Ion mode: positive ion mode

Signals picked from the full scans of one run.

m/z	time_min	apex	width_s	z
521.326	3.99	1.7e4	2	-
521.121	3.99	1.4e4	2	-
525.128	3.99	1.2e4	1	-
653.881	3.99	1.1e4	2	-
653.630	3.99	1.0e4	2	2
653.150	3.99	8.7e3	2	-
525.301	3.99	7.9e3	2	-
526.300	3.99	5.2e3	2	-
661.418	4.00	7.2e4	2	-
662.153	4.00	6.4e4	2	2
533.534	4.00	6.1e4	2	-
533.331	4.00	5.0e4	2	-
533.733	4.00	4.3e4	2	-
532.543	4.00	4.1e4	2	-
661.669	4.00	3.7e4	1	-
534.324	4.00	3.2e4	1	-
875.210	4.00	3.2e4	2	3
534.726	4.00	2.9e4	1	-
662.912	4.00	2.9e4	2	-
532.741	4.00	2.9e4	2	-
656.909	4.00	2.3e4	2	-
876.861	4.00	2.3e4	1	3
533.932	4.00	1.9e4	2	-
530.328	4.00	1.7e4	1	-
657.160	4.00	1.5e4	2	-
528.936	4.00	1.3e4	2	-
535.304	4.00	1.3e4	2	-
661.915	4.00	1.1e4	2	-
534.925	4.00	1.0e4	2	-
522.317	4.00	1.0e4	2	-
666.639	4.00	6.8e3	2	-
863.843	4.00	6.4e3	2	3
538.510	4.00	6.3e3	2	-
667.387	4.00	6.2e3	2	-
673.161	4.00	7.5e4	2	2
542.539	4.00	5.9e4	2	-
543.331	4.00	5.2e4	2	-
541.548	4.00	4.7e4	2	-
672.677	4.00	4.1e4	2	-
541.146	4.00	4.1e4	2	-
663.650	4.00	4.1e4	2	-
534.528	4.00	3.9e4	2	-
891.537	4.00	3.4e4	2	3
673.914	4.00	3.3e4	2	-
532.339	4.00	2.9e4	2	-
538.730	4.00	2.6e4	2	-
542.739	4.00	2.6e4	2	-
663.905	4.00	2.6e4	2	-
667.916	4.00	2.3e4	2	-
530.127	4.00	2.3e4	2	-
541.748	4.00	2.0e4	2	-
537.740	4.00	1.8e4	2	-
529.336	4.00	1.5e4	1	-
664.883	4.00	1.1e4	3	-
878.520	4.00	1.0e4	1	3
664.635	4.00	9.9e3	2	-
547.314	4.00	9.7e3	2	-
534.107	4.00	8.7e3	2	-
666.389	4.00	7.8e3	1	-
655.132	4.00	6.5e3	1	-
668.634	4.00	5.4e3	1	-
542.138	4.01	7.0e4	2	-
541.348	4.01	6.8e4	2	-
674.660	4.01	4.9e4	2	-
889.887	4.01	4.7e4	2	3
674.406	4.01	3.7e4	2	-
537.940	4.01	2.8e4	2	-
538.931	4.01	2.7e4	2	-
547.937	4.01	2.4e4	2	-
544.321	4.01	2.1e4	2	-
538.142	4.01	1.6e4	2	-
675.893	4.01	1.5e4	2	-
893.194	4.01	1.4e4	2	3
535.512	4.01	1.3e4	2	-
675.643	4.01	1.2e4	2	2
679.894	4.01	1.1e4	2	-
552.717	4.01	9.4e3	2	-
648.393	4.01	9.2e3	3	-
895.177	4.01	9.1e3	2	-
543.912	4.01	7.4e3	2	-
894.183	4.01	7.3e3	2	-
208.943	4.01	6.5e3	69	-
231.908	4.01	9.9e3	4	-
684.169	4.02	7.4e4	2	2
550.354	4.02	7.4e4	2	-
549.952	4.02	6.6e4	2	-
560.346	4.02	5.6e4	2	1
904.559	4.02	4.6e4	2	3
551.545	4.02	3.4e4	2	-
685.411	4.02	3.3e4	2	2
906.211	4.02	3.3e4	2	3
550.555	4.02	2.9e4	2	-
678.924	4.02	2.8e4	2	-
546.544	4.02	2.7e4	2	-
552.921	4.02	2.2e4	2	-
678.671	4.02	1.6e4	2	2
553.320	4.02	1.5e4	2	-
686.897	4.02	1.5e4	2	1
541.937	4.02	1.4e4	2	-
908.533	4.02	1.3e4	2	-
686.164	4.02	1.3e4	2	-
686.648	4.02	1.2e4	2	2
556.122	4.02	1.2e4	2	-
899.551	4.02	8.1e3	2	-
689.399	4.02	7.4e3	2	-
919.235	4.03	6.5e4	2	3
561.140	4.03	6.5e4	1	-
694.690	4.03	6.4e4	2	-
696.673	4.03	6.4e4	2	-
685.669	4.03	5.2e4	2	-
695.929	4.03	5.2e4	2	2
559.358	4.03	4.8e4	2	-
920.889	4.03	4.7e4	2	3
922.544	4.03	2.2e4	1	3
690.184	4.03	2.0e4	2	-
697.657	4.03	2.0e4	2	2
564.927	4.03	1.8e4	2	-
924.197	4.03	1.8e4	2	3
563.926	4.03	1.5e4	1	-
688.149	4.03	1.4e4	2	2
561.524	4.03	1.4e4	2	-
681.414	4.03	1.4e4	2	-
562.323	4.03	1.3e4	2	-
558.323	4.03	1.1e4	2	-
569.157	4.03	7.1e4	2	-
933.914	4.03	7.1e4	2	3
707.678	4.03	7.0e4	2	-
705.697	4.03	6.8e4	2	-
565.346	4.03	6.0e4	2	-
564.353	4.03	6.0e4	2	-
935.561	4.03	5.7e4	1	3
568.167	4.03	5.6e4	2	-
707.928	4.03	5.4e4	1	-
570.153	4.03	4.3e4	1	-
564.557	4.03	4.2e4	2	-
565.550	4.03	4.0e4	2	-
570.529	4.03	3.8e4	2	1
700.935	4.03	3.7e4	2	-
570.930	4.03	3.3e4	2	-
938.863	4.03	2.5e4	2	3
937.217	4.03	2.5e4	1	3
580.950	4.03	2.4e4	3	-
570.329	4.03	2.3e4	2	1
708.177	4.03	2.3e4	1	-
573.731	4.03	2.2e4	2	-
697.906	4.03	2.1e4	2	-
571.130	4.03	2.0e4	2	-
699.409	4.03	1.9e4	1	1
572.731	4.03	1.9e4	2	-
702.411	4.03	1.5e4	2	-
701.436	4.03	1.4e4	1	-
562.725	4.03	1.1e4	2	-
698.898	4.03	1.1e4	1	-
565.922	4.03	1.0e4	2	-
566.927	4.03	8.5e3	1	-
576.971	4.04	7.4e4	2	-
950.240	4.04	6.2e4	2	3
717.942	4.04	6.2e4	1	2
573.951	4.04	5.9e4	1	-
578.954	4.04	4.6e4	2	-
574.353	4.04	4.5e4	1	-
572.960	4.04	4.4e4	1	-
579.333	4.04	4.1e4	2	-
711.946	4.04	3.7e4	2	-
578.157	4.04	3.4e4	1	-
589.955	4.04	2.9e4	1	-
708.661	4.04	2.7e4	2	2
710.410	4.04	2.6e4	2	2
953.545	4.04	2.5e4	1	3
708.912	4.04	2.4e4	2	-
721.670	4.04	2.2e4	2	-
566.543	4.04	2.2e4	2	-
712.917	4.04	1.7e4	2	-
574.730	4.04	1.5e4	2	-
567.327	4.04	1.2e4	1	-
567.128	4.04	1.2e4	1	-
573.166	4.04	7.2e4	2	-
573.362	4.04	4.7e4	2	-
721.419	4.04	3.8e4	2	2
586.962	4.04	3.3e4	1	-
588.540	4.04	3.3e4	2	-
710.166	4.04	3.0e4	2	2
712.196	4.04	3.0e4	2	-
719.916	4.04	2.8e4	2	-
574.931	4.04	2.6e4	1	-
562.945	4.04	2.6e4	1	-
951.891	4.04	2.6e4	2	3
719.668	4.04	2.3e4	2	2
582.532	4.04	2.2e4	2	-
579.134	4.04	2.1e4	2	-
571.952	4.04	2.0e4	1	-
579.932	4.04	1.8e4	2	-
575.933	4.04	1.7e4	1	-
584.336	4.04	1.3e4	2	-
576.129	4.04	1.3e4	2	-
554.336	4.04	1.1e4	2	-
582.957	4.05	7.5e4	2	-
963.264	4.05	7.3e4	2	3
964.917	4.05	6.7e4	2	3
728.948	4.05	6.7e4	2	-
729.439	4.05	6.3e4	2	2
583.159	4.05	5.4e4	2	-
588.138	4.05	4.7e4	2	1
581.764	4.05	4.5e4	1	-
722.949	4.05	4.5e4	2	-
732.173	4.05	4.0e4	2	2
575.157	4.05	3.8e4	2	-
732.424	4.05	3.7e4	2	1
730.188	4.05	3.2e4	2	-
730.924	4.05	2.8e4	2	-
587.938	4.05	2.8e4	2	-
730.674	4.05	2.7e4	1	2
731.917	4.05	2.6e4	1	1
968.220	4.05	2.5e4	2	3
590.336	4.05	2.5e4	1	-
722.697	4.05	2.4e4	2	2
966.570	4.05	2.3e4	2	3
725.422	4.05	1.8e4	2	-
584.736	4.05	1.5e4	2	-
739.955	4.05	7.0e4	2	-
740.446	4.05	6.6e4	2	2
596.565	4.05	6.4e4	2	-
591.559	4.05	6.2e4	2	-
597.147	4.05	6.1e4	2	-
591.964	4.05	6.0e4	1	-
979.594	4.05	5.8e4	2	3
743.177	4.05	5.2e4	1	2
590.571	4.05	4.7e4	1	-
733.953	4.05	4.6e4	2	-
584.160	4.05	4.1e4	1	-
734.207	4.05	3.9e4	2	-
595.766	4.05	3.7e4	2	-
599.149	4.05	3.7e4	2	1
577.161	4.05	3.4e4	2	-
598.559	4.05	2.7e4	2	-
982.886	4.05	2.6e4	1	3
741.679	4.05	2.6e4	1	2
597.547	4.05	2.6e4	2	-
714.435	4.05	2.4e4	2	-
596.744	4.05	2.4e4	2	-
981.241	4.05	2.4e4	1	3
588.736	4.05	2.1e4	1	-
592.336	4.05	2.1e4	2	-
600.766	4.06	7.2e4	2	-
994.932	4.06	6.4e4	2	-
993.613	4.06	5.9e4	2	-
597.346	4.06	4.5e4	2	-
592.964	4.06	4.4e4	1	-
580.557	4.06	4.1e4	2	-
585.961	4.06	4.1e4	2	-
743.430	4.06	3.9e4	2	2
997.896	4.06	3.6e4	2	-
741.932	4.06	3.2e4	2	-
998.235	4.06	3.0e4	2	-
500.641	4.06	2.2e4	2	-
498.811	4.06	2.1e4	2	3
593.741	4.06	2.1e4	2	-
491.298	4.06	1.3e4	2	-
751.453	4.06	6.6e4	2	2
606.151	4.06	6.0e4	2	-
613.377	4.06	5.6e4	1	-
594.769	4.06	5.3e4	3	-
754.186	4.06	5.2e4	2	2
754.441	4.06	5.0e4	2	-
744.960	4.06	5.0e4	2	2
596.946	4.06	4.9e4	2	1
616.756	4.06	4.6e4	2	-
614.953	4.06	4.5e4	2	-
606.352	4.06	4.5e4	2	-
605.552	4.06	3.9e4	2	-
506.317	4.06	3.8e4	2	-
752.939	4.06	3.7e4	1	-
601.344	4.06	3.6e4	3	1
995.268	4.06	3.5e4	1	-
589.562	4.06	3.4e4	2	-
608.951	4.06	3.4e4	2	-
610.151	4.06	3.1e4	2	-
996.249	4.06	3.0e4	2	-
752.689	4.06	3.0e4	2	2
503.475	4.06	2.3e4	1	-
503.643	4.06	2.3e4	2	-
602.549	4.06	2.1e4	2	-
747.437	4.06	2.0e4	2	-
610.951	4.06	1.7e4	1	-
498.639	4.06	1.5e4	1	-
614.553	4.07	6.8e4	2	1
749.721	4.07	6.7e4	3	-
608.178	4.07	6.5e4	2	-
762.456	4.07	6.3e4	2	2
514.481	4.07	6.3e4	1	-
598.166	4.07	5.8e4	2	-
765.443	4.07	4.5e4	1	-
589.360	4.07	4.3e4	2	-
510.820	4.07	3.9e4	2	-
506.148	4.07	3.7e4	2	-
762.218	4.07	3.4e4	1	-
756.218	4.07	3.3e4	2	-
624.977	4.07	3.2e4	2	-
763.947	4.07	3.0e4	2	-
765.696	4.07	2.9e4	1	-
511.477	4.07	2.8e4	1	-
512.999	4.07	2.2e4	1	-
609.949	4.07	2.2e4	1	-
617.976	4.07	7.5e4	1	-
614.755	4.07	7.4e4	3	-
518.154	4.07	7.3e4	2	-
773.463	4.07	5.5e4	2	-
766.973	4.07	5.0e4	2	-
510.648	4.07	4.9e4	2	-
513.486	4.07	4.9e4	2	3
515.140	4.07	4.8e4	2	-
520.168	4.07	4.7e4	2	-
518.320	4.07	4.7e4	2	-
514.313	4.07	4.7e4	2	3
511.647	4.07	4.5e4	2	-
625.558	4.07	4.0e4	1	-
617.757	4.07	3.8e4	2	-
515.308	4.07	3.7e4	2	-
521.325	4.07	3.7e4	1	-
607.170	4.07	3.7e4	3	-
776.196	4.07	3.7e4	2	2
614.355	4.07	3.5e4	3	1
518.815	4.07	3.4e4	2	-
776.449	4.07	3.3e4	2	-
615.156	4.07	3.3e4	2	-
517.503	4.07	2.9e4	2	-
763.694	4.07	2.9e4	1	2
611.153	4.07	2.7e4	2	-
627.361	4.07	2.6e4	1	-
612.384	4.08	7.4e4	2	-
623.359	4.08	7.0e4	2	1
520.823	4.08	6.8e4	2	3
621.195	4.08	6.5e4	1	-
784.965	4.08	5.4e4	2	-
513.650	4.08	5.2e4	3	-
527.673	4.08	5.2e4	2	-
522.158	4.08	4.9e4	2	-
520.653	4.08	4.6e4	3	-
623.758	4.08	4.6e4	2	-
626.562	4.08	3.9e4	2	1
618.958	4.08	3.4e4	2	-
633.781	4.08	3.3e4	2	-
767.228	4.08	3.2e4	2	-
787.463	4.08	3.1e4	1	-
521.483	4.08	3.0e4	1	-
513.312	4.08	2.8e4	2	-
519.647	4.08	2.8e4	2	-
517.661	4.08	2.5e4	2	-
522.299	4.08	2.5e4	1	-
627.186	4.08	7.5e4	1	-
525.493	4.08	7.1e4	2	-
626.781	4.08	6.9e4	2	-
784.724	4.08	6.9e4	2	-
527.510	4.08	6.7e4	2	-
529.986	4.08	6.6e4	2	-
629.996	4.08	6.0e4	3	-
525.322	4.08	5.9e4	2	3
619.379	4.08	5.8e4	2	-
625.789	4.08	5.7e4	1	-
536.010	4.08	5.7e4	2	-
526.319	4.08	5.1e4	3	3
634.366	4.08	4.1e4	2	-
632.764	4.08	3.5e4	1	-
643.171	4.08	3.4e4	1	-
527.333	4.08	3.2e4	1	-
631.961	4.08	2.7e4	1	-
785.957	4.08	2.7e4	1	-
525.006	4.08	2.2e4	1	-
532.829	4.09	7.3e4	2	3
795.723	4.09	6.7e4	1	-
532.010	4.09	6.3e4	2	-
640.972	4.09	6.3e4	2	1
632.364	4.09	5.5e4	2	-
641.372	4.09	4.9e4	2	-
632.564	4.09	4.7e4	2	-
788.983	4.09	4.5e4	1	-
644.169	4.09	3.6e4	2	-
633.166	4.09	3.4e4	1	-
525.156	4.09	3.3e4	2	-
641.572	4.09	3.3e4	2	-
636.367	4.09	3.3e4	2	-
651.779	4.09	3.2e4	1	-
640.771	4.09	2.9e4	1	-
780.456	4.09	2.4e4	2	-
523.654	4.09	2.4e4	2	-
542.019	4.09	7.3e4	2	2
636.789	4.09	7.3e4	2	-
533.658	4.09	7.1e4	2	-
644.795	4.09	6.9e4	1	-
647.607	4.09	6.6e4	1	-
636.991	4.09	6.3e4	2	-
542.347	4.09	6.0e4	2	-
539.514	4.09	5.9e4	2	-
806.738	4.09	5.9e4	2	-
643.400	4.09	5.5e4	3	-
649.775	4.09	5.2e4	2	-
651.978	4.09	4.8e4	1	-
539.337	4.09	4.7e4	1	-
652.982	4.09	4.1e4	2	1
645.369	4.09	4.0e4	3	-
